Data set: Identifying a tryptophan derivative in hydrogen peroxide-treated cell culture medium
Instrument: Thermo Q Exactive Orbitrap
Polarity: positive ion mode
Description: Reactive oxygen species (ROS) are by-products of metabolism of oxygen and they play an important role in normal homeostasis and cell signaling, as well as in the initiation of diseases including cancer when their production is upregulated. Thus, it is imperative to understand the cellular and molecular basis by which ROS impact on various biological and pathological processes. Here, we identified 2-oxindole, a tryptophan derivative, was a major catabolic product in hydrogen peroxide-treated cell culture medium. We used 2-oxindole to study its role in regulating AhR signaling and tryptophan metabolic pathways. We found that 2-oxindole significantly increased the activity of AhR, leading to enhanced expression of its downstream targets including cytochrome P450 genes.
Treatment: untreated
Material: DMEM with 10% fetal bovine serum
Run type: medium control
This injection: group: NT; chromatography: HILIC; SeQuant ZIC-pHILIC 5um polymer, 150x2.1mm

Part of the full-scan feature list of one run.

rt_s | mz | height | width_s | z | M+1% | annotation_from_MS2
14 | 171.1487 | 1.1e6 | 24 | 1 | 5 |
15 | 114.0915 | 1.0e6 | 34 | 1 | 4 |
28 | 128.9534 | 6.0e5 | 134 | - | - |
101 | 98.0717 | 1.6e6 | 6 | - | - |
101 | 140.0816 | 8.4e5 | 6 | - | - |
101 | 101.0713 | 8.3e5 | 6 | - | - |
101 | 73.0766 | 7.7e5 | 6 | - | - |
101 | 112.0871 | 7.0e5 | 6 | - | - |
101 | 84.0562 | 5.4e5 | 6 | - | - |
101 | 110.0715 | 4.8e5 | 6 | - | - |
137 | 73.0766 | 7.4e5 | 7 | - | - |
141 | 104.0709 | 8.1e5 | 139 | 1 | 3 |
141 | 234.0765 | 7.6e5 | 130 | 1 | 4 |
142 | 171.1124 | 1.1e6 | 139 | 1 | 6 | C8H15N2O2+
144 | 98.0717 | 8.2e5 | 12 | - | - |
145 | 213.0979 | 6.4e5 | 16 | 1 | 7 |
150 | 790.5570 | 6.1e5 | 14 | 1 | 49 |
150 | 904.5891 | 5.0e5 | 15 | 1 | 53 |
152 | 538.5183 | 6.7e5 | 15 | 1 | 33 |
153 | 788.6148 | 3.9e6 | 19 | 1 | 47 |
153 | 772.6200 | 1.6e6 | 25 | 1 | 49 |
153 | 774.5993 | 6.4e5 | 21 | 1 | 57 |
153 | 814.6306 | 5.4e5 | 21 | 1 | 55 |
155 | 734.5686 | 2.6e6 | 21 | 1 | 47 |
155 | 770.6048 | 1.1e6 | 22 | 1 | 51 |
155 | 680.4788 | 7.9e5 | 14 | 1 | 38 |
155 | 720.5899 | 7.9e5 | 21 | 1 | 47 |
157 | 760.5832 | 1.8e7 | 25 | 1 | 45 | PC 34:1, C42H82NO8P [M+H]+
157 | 786.5989 | 6.5e6 | 20 | 1 | 46 | PC 36:2, C44H84NO8P [M+H]+
157 | 746.6043 | 4.6e6 | 23 | 1 | 48 |
157 | 654.3305 | 4.5e6 | 13 | 1 | 30 |
157 | 744.5887 | 2.4e6 | 20 | 1 | 43 |
157 | 782.5677 | 2.3e6 | 24 | 1 | 56 |
157 | 718.5731 | 2.1e6 | 24 | 1 | 49 | PC O-32:1, C40H80NO7P [M+H]+
157 | 808.5834 | 2.0e6 | 22 | 1 | 48 |
157 | 810.5991 | 1.9e6 | 22 | 1 | 54 |
157 | 784.5838 | 1.7e6 | 22 | 1 | 46 |
157 | 768.5884 | 1.6e6 | 22 | 1 | 50 |
157 | 794.6035 | 1.4e6 | 18 | 1 | 52 |
157 | 746.5687 | 1.4e6 | 24 | 1 | 44 |
157 | 792.5884 | 8.8e5 | 22 | 1 | 56 |
157 | 504.3225 | 7.6e5 | 16 | 1 | 32 |
157 | 834.5990 | 7.3e5 | 18 | 1 | 47 |
157 | 718.5372 | 5.9e5 | 25 | 1 | 48 |
157 | 836.6151 | 5.4e5 | 20 | 1 | 59 |
157 | 724.5264 | 5.4e5 | 19 | - | - |
157 | 637.3036 | 5.4e5 | 15 | 1 | 40 |
157 | 692.5578 | 5.0e5 | 25 | 1 | 37 |
157 | 772.5849 | 4.8e5 | 24 | - | - |
159 | 371.3143 | 6.6e7 | 15 | 1 | 24 | C22H43O4+
159 | 388.3408 | 5.0e7 | 15 | 1 | 24 |
159 | 732.5523 | 9.5e6 | 22 | 1 | 41 |
159 | 758.5679 | 5.0e6 | 24 | 1 | 43 | PC 34:2, C42H80NO8P [M+H]+
159 | 391.2828 | 4.5e6 | 15 | 1 | 23 |
159 | 706.5368 | 3.1e6 | 25 | 1 | 41 | PC 30:0, C38H76NO8P [M+H]+
159 | 416.3722 | 2.4e6 | 12 | 1 | 22 |
159 | 730.5367 | 1.1e6 | 24 | 1 | 50 |
159 | 101.0600 | 1.1e6 | 19 | - | - |
159 | 806.5678 | 9.3e5 | 24 | 1 | 59 |
159 | 766.5729 | 8.0e5 | 25 | 1 | 53 |
159 | 716.5574 | 6.8e5 | 24 | 1 | 42 |
159 | 780.5520 | 6.8e5 | 22 | 1 | 50 |
159 | 678.5053 | 6.1e5 | 23 | 1 | 40 |
159 | 453.4038 | 5.6e5 | 19 | 1 | 31 |
161 | 366.3721 | 4.1e6 | 17 | 1 | 23 |
161 | 440.3146 | 8.9e5 | 18 | 1 | 31 |
163 | 338.3408 | 1.6e7 | 21 | 1 | 19 |
163 | 362.3407 | 2.1e6 | 17 | 1 | 24 |
163 | 364.3564 | 2.0e6 | 17 | 1 | 25 |
163 | 354.3356 | 1.8e6 | 21 | 1 | 23 |
163 | 704.5211 | 1.4e6 | 22 | 1 | 48 |
163 | 425.3724 | 8.4e5 | 19 | 1 | 27 |
163 | 300.1978 | 8.0e5 | 19 | 2 | 38 |
163 | 226.1796 | 6.5e5 | 19 | 1 | 20 |
163 | 504.3360 | 5.5e5 | 17 | 1 | 36 |
165 | 312.3251 | 2.8e6 | 17 | 1 | 18 |
165 | 310.3095 | 1.8e6 | 17 | 1 | 20 |
165 | 347.2471 | 1.3e6 | 19 | 1 | 22 |
165 | 350.3043 | 1.1e6 | 19 | 1 | 22 |
165 | 352.3199 | 1.1e6 | 19 | 1 | 23 |
165 | 360.3251 | 7.9e5 | 19 | 1 | 24 |
165 | 336.3250 | 5.7e5 | 21 | 1 | 22 |
165 | 369.3461 | 5.4e5 | 19 | 1 | 27 |
167 | 308.2938 | 1.1e6 | 19 | 1 | 23 |
168 | 174.1274 | 1.7e7 | 19 | 1 | 12 |
168 | 284.2940 | 6.1e6 | 17 | 1 | 13 |
168 | 326.3045 | 4.9e6 | 17 | 1 | 17 |
168 | 393.2846 | 2.5e6 | 17 | 1 | 19 |
168 | 371.2473 | 9.2e5 | 19 | 1 | 27 |
168 | 434.3828 | 7.9e5 | 19 | 1 | 22 |
168 | 396.3096 | 7.1e5 | 17 | 1 | 24 |
168 | 306.2782 | 6.5e5 | 18 | 1 | 23 |
168 | 305.1738 | 5.4e5 | 15 | - | - |
168 | 348.2886 | 5.1e5 | 21 | - | - |
170 | 300.2889 | 1.5e7 | 18 | 1 | 17 |
170 | 328.3201 | 7.2e6 | 18 | 1 | 17 |
170 | 282.2784 | 3.5e6 | 16 | 1 | 14 |
170 | 259.1897 | 1.6e6 | 23 | 1 | 11 |
170 | 408.3670 | 1.2e6 | 18 | 1 | 25 |
170 | 703.5735 | 9.3e5 | 43 | 1 | 40 |
170 | 270.2783 | 8.7e5 | 18 | 1 | 17 |
170 | 273.2238 | 6.9e5 | 15 | - | - |
170 | 322.2003 | 6.5e5 | 17 | 1 | 25 |
170 | 256.2627 | 6.4e5 | 17 | 1 | 19 |
170 | 316.1356 | 6.1e5 | 17 | 1 | 20 |
170 | 307.2159 | 5.7e5 | 16 | 1 | 25 |
170 | 376.2582 | 5.2e5 | 19 | - | - |
172 | 404.2056 | 2.9e7 | 14 | 1 | 23 | C22H30NO6+
172 | 149.0231 | 2.4e6 | 13 | 1 | 7 |
172 | 177.0543 | 1.6e6 | 13 | 1 | 7 |
172 | 272.2000 | 9.2e5 | 16 | 1 | 20 |
172 | 432.2369 | 9.2e5 | 13 | 1 | 22 |
172 | 311.1843 | 8.6e5 | 13 | 1 | 19 |
172 | 280.2627 | 8.6e5 | 16 | 1 | 17 |
172 | 442.3362 | 4.9e5 | 13 | 1 | 25 |
174 | 387.1790 | 1.9e7 | 14 | 1 | 21 | C22H27O6+
174 | 331.2159 | 1.0e7 | 17 | 1 | 22 |
174 | 267.1219 | 1.6e6 | 14 | 1 | 12 |
174 | 105.0702 | 1.5e6 | 16 | 1 | 8 |
174 | 223.0960 | 1.2e6 | 13 | 1 | 13 |
174 | 272.2576 | 1.1e6 | 17 | 1 | 18 |
174 | 430.2019 | 7.3e5 | 14 | 1 | 25 |
174 | 121.0649 | 5.6e5 | 16 | - | - |
176 | 243.1824 | 2.7e6 | 17 | 2 | 22 |
176 | 288.1044 | 2.1e6 | 17 | 1 | 14 |
176 | 384.2945 | 7.4e5 | 14 | 1 | 19 |
176 | 209.0592 | 6.7e5 | 14 | 1 | 16 |
176 | 232.1690 | 6.2e5 | 16 | - | - |
176 | 508.1792 | 5.0e5 | 16 | 1 | 22 |
178 | 316.2109 | 1.2e6 | 15 | 1 | 16 |
178 | 256.1688 | 5.8e5 | 15 | - | - |
178 | 241.0853 | 5.6e5 | 14 | - | - |
179 | 206.0663 | 6.3e5 | 10 | - | - |
181 | 300.1587 | 1.2e7 | 16 | 1 | 16 |
181 | 228.1953 | 2.1e6 | 17 | 1 | 11 |
181 | 331.2044 | 2.0e6 | 13 | 1 | 15 |
181 | 309.2262 | 8.8e5 | 13 | 1 | 20 |
181 | 326.2528 | 7.2e5 | 13 | 1 | 15 |
181 | 335.2109 | 5.8e5 | 16 | 1 | 17 |
182 | 199.1801 | 1.4e6 | 12 | 1 | 8 | C11H23N2O+
182 | 524.3700 | 1.3e6 | 23 | 1 | 28 | LPC 18:0, C26H54NO7P [M+H]+
182 | 522.3543 | 1.2e6 | 21 | 1 | 27 | LPC 18:1, C26H52NO7P [M+H]+
182 | 243.1267 | 5.7e5 | 14 | - | - |
184 | 229.1364 | 2.9e6 | 11 | 1 | 10 |
184 | 328.2320 | 7.3e5 | 10 | 1 | 10 |
184 | 202.1222 | 5.6e5 | 14 | - | - |
185 | 225.1956 | 7.7e6 | 14 | 1 | 11 | C13H25N2O+
185 | 187.1260 | 2.1e6 | 11 | 1 | 6 |
187 | 251.1846 | 2.8e6 | 10 | 1 | 9 |
187 | 496.3385 | 2.6e6 | 19 | 1 | 24 | LPC 16:0, C24H50NO7P [M+H]+
187 | 284.2059 | 1.1e6 | 11 | 1 | 9 |
187 | 178.0352 | 8.3e5 | 8 | - | - |
187 | 220.0456 | 7.6e5 | 8 | - | - |
191 | 213.1592 | 4.3e7 | 12 | 1 | 12 |
191 | 171.1488 | 2.3e7 | 12 | 1 | 10 | C9H19N2O+
191 | 88.0762 | 7.0e5 | 12 | - | - |
191 | 222.1120 | 5.0e5 | 11 | 1 | 11 |
192 | 244.1902 | 5.0e6 | 9 | 1 | 9 |
192 | 226.1797 | 3.4e6 | 9 | 1 | 10 |
192 | 217.1001 | 5.7e5 | 10 | - | - |
192 | 215.0957 | 5.0e5 | 9 | - | - |
193 | 432.2794 | 6.5e5 | 11 | 1 | 17 |
193 | 175.0897 | 5.7e5 | 9 | - | - |
196 | 388.2530 | 1.0e6 | 9 | 1 | 17 |
196 | 343.2945 | 5.1e5 | 13 | 1 | 20 |
197 | 221.0738 | 7.5e6 | 13 | 1 | 10 | C11H12N2OS [M+H]+
197 | 193.1431 | 2.1e6 | 8 | 1 | 7 |
197 | 210.1697 | 5.0e5 | 8 | - | - |
198 | 201.1230 | 1.1e6 | 7 | 1 | 6 |
198 | 190.0893 | 9.1e5 | 7 | - | - |
198 | 233.1102 | 8.2e5 | 17 | 1 | 10 |
200 | 344.2270 | 2.9e6 | 7 | 1 | 12 |
201 | 157.1333 | 3.9e6 | 9 | 1 | 4 | C8H17N2O+
201 | 159.1126 | 2.1e6 | 9 | 1 | 5 |
201 | 156.1381 | 1.1e6 | 8 | 1 | 5 |
201 | 274.2731 | 5.4e5 | 17 | 1 | 19 |
203 | 239.1482 | 5.9e7 | 8 | 1 | 11 | C10H23O6+
203 | 256.1747 | 3.8e7 | 8 | 1 | 10 | C10H22O6 [M+NH4]+
203 | 300.2008 | 1.8e7 | 8 | 1 | 12 |
203 | 176.0736 | 7.2e6 | 8 | 1 | 5 | C7H14NO2S+
203 | 283.1743 | 6.7e6 | 8 | 1 | 10 |
203 | 180.0808 | 1.9e6 | 5 | - | - |
203 | 275.1415 | 1.5e6 | 6 | 1 | 13 |
203 | 265.1638 | 8.5e5 | 6 | 1 | 13 |
203 | 184.0602 | 8.3e5 | 6 | - | - |
205 | 194.1173 | 5.1e5 | 11 | - | - |
208 | 171.1125 | 1.3e6 | 68 | - | - | C8H15N2O2+
213 | 192.1592 | 1.1e6 | 21 | 1 | 7 |
213 | 133.0858 | 9.0e5 | 26 | - | - |
215 | 212.1485 | 6.3e6 | 22 | 1 | 7 |
215 | 213.0979 | 6.9e5 | 55 | 1 | 8 |
215 | 177.1118 | 6.2e5 | 24 | - | - |
217 | 195.1222 | 4.6e7 | 22 | 1 | 9 |
217 | 117.1024 | 1.1e6 | 13 | 1 | 4 |
217 | 258.1480 | 7.6e5 | 16 | 1 | 13 |
218 | 234.0764 | 1.3e6 | 41 | - | - |
220 | 114.0915 | 2.0e6 | 16 | 1 | 4 |
221 | 143.1177 | 1.5e6 | 13 | 1 | 3 |
221 | 145.0969 | 1.5e6 | 17 | 1 | 4 |
221 | 267.1442 | 7.2e5 | 28 | 1 | 11 |
